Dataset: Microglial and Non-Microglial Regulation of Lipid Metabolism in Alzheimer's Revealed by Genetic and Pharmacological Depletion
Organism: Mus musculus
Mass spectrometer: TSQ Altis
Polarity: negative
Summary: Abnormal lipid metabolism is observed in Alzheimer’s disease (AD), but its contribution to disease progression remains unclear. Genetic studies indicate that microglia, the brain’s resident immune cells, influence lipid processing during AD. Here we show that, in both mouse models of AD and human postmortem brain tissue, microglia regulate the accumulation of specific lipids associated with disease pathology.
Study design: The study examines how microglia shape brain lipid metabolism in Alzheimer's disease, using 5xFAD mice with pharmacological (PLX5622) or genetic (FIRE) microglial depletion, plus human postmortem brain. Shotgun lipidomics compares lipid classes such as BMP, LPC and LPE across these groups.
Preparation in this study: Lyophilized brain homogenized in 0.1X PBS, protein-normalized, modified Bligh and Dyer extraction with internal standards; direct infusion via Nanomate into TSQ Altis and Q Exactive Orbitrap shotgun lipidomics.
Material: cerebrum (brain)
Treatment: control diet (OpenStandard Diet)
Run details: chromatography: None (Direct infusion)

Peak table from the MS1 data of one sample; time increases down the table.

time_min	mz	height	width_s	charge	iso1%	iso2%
0.32	539.3	1.2e4	9	-	-	-
0.33	928.3	3.0e4	6	-	-	-
0.33	936.2	2.5e4	8	-	-	-
0.33	754.4	2.0e4	7	-	-	-
0.33	585.5	1.8e4	3	-	-	-
0.33	552.2	1.6e4	12	-	-	-
0.33	900.3	1.6e4	9	-	-	-
0.33	583.8	1.2e4	8	-	-	-
0.33	961.1	1.1e4	12	-	-	-
0.35	845.6	4.3e4	10	-	-	-
0.35	739.1	3.2e4	6	-	-	-
0.35	630.3	3.0e4	18	-	-	-
0.35	976.0	2.5e4	6	-	-	-
0.35	832.0	2.2e4	14	-	-	-
0.35	917.8	2.2e4	18	-	-	-
0.35	771.4	2.2e4	11	-	-	-
0.35	993.9	2.1e4	13	-	-	-
0.35	966.5	1.9e4	6	-	-	-
0.37	798.6	6.7e4	10	-	-	-
0.37	826.5	4.9e4	5	-	-	-
0.37	813.7	4.5e4	13	-	-	-
0.37	880.6	3.8e4	6	-	-	-
0.37	844.1	3.6e4	6	-	-	-
0.37	674.4	3.0e4	9	-	-	-
0.37	576.2	2.9e4	8	-	-	-
0.37	861.8	2.6e4	9	-	-	-
0.37	914.7	2.5e4	4	-	-	-
0.37	879.1	2.4e4	6	1	79	-
0.37	667.9	2.4e4	5	-	-	-
0.37	901.3	2.4e4	5	-	-	-
0.37	555.5	2.2e4	25	-	-	-
0.37	952.5	2.1e4	17	-	-	-
0.37	696.9	1.9e4	9	-	-	-
0.37	802.3	1.7e4	8	-	-	-
0.38	863.5	5.1e4	16	-	-	-
0.38	700.8	4.8e4	5	-	-	-
0.38	703.2	3.9e4	10	-	-	-
0.38	994.5	3.7e4	7	-	-	-
0.38	870.8	3.0e4	8	1	73	-
0.38	992.5	2.8e4	6	-	-	-
0.38	637.4	2.7e4	5	-	-	-
0.38	812.0	2.6e4	10	-	-	-
0.38	542.4	2.5e4	14	-	-	-
0.38	914.0	2.4e4	4	-	-	-
0.38	662.6	2.3e4	13	-	-	-
0.38	951.6	2.0e4	12	-	-	-
0.38	508.3	1.9e4	9	-	-	-
0.38	634.2	1.9e4	17	-	-	-
0.38	604.8	1.2e4	9	-	-	-
0.40	744.5	8.9e4	20	-	-	-
0.40	818.6	4.9e4	9	-	-	-
0.40	785.4	4.8e4	7	-	-	-
0.40	892.6	4.6e4	26	-	-	-
0.40	870.5	3.4e4	17	1	65	-
0.40	976.8	2.5e4	9	-	-	-
0.40	967.6	2.4e4	15	-	-	-
0.40	999.5	2.3e4	17	-	-	-
0.40	682.6	2.2e4	10	-	-	-
0.40	964.3	2.1e4	6	-	-	-
0.40	896.5	2.1e4	13	-	-	-
0.40	924.5	2.0e4	10	-	-	-
0.40	874.4	2.0e4	7	-	-	-
0.40	610.5	1.6e4	4	-	-	-
0.42	820.7	4.6e4	12	1	84	-
0.42	827.4	3.9e4	11	-	-	-
0.42	853.0	3.3e4	8	-	-	-
0.42	663.3	3.1e4	17	-	-	-
0.42	731.7	3.0e4	6	-	-	-
0.42	877.8	2.9e4	9	-	-	-
0.42	934.7	2.8e4	21	-	-	-
0.42	626.4	2.6e4	9	-	-	-
0.42	618.3	2.5e4	9	-	-	-
0.42	643.2	2.4e4	16	-	-	-
0.42	936.5	2.3e4	13	-	-	-
0.42	894.5	2.2e4	11	-	-	-
0.42	708.7	1.8e4	7	-	-	-
0.42	682.0	1.5e4	11	-	-	-
0.43	848.5	5.2e4	10	-	-	-
0.43	756.7	4.9e4	6	-	-	-
0.43	810.9	4.5e4	10	-	-	-
0.43	819.2	3.7e4	13	-	-	-
0.43	919.9	3.6e4	14	-	-	-
0.43	953.3	2.8e4	5	-	-	-
0.43	896.2	2.8e4	9	-	-	-
0.43	924.9	2.8e4	8	-	-	-
0.43	737.6	2.7e4	5	-	-	-
0.43	706.7	2.5e4	9	-	-	-
0.43	712.4	2.5e4	13	-	-	-
0.43	946.5	2.4e4	13	-	-	-
0.43	934.2	1.5e4	5	-	-	-
0.45	826.8	7.5e4	13	-	-	-
0.45	983.4	4.0e4	8	-	-	-
0.45	978.7	3.7e4	8	-	-	-
0.45	585.3	3.4e4	15	-	-	-
0.45	969.4	3.3e4	4	-	-	-
0.45	912.4	3.3e4	13	-	-	-
0.45	625.4	3.1e4	25	-	-	-
0.45	937.0	2.9e4	8	-	-	-
0.45	875.6	2.7e4	11	-	-	-
0.45	653.4	2.6e4	9	-	-	-
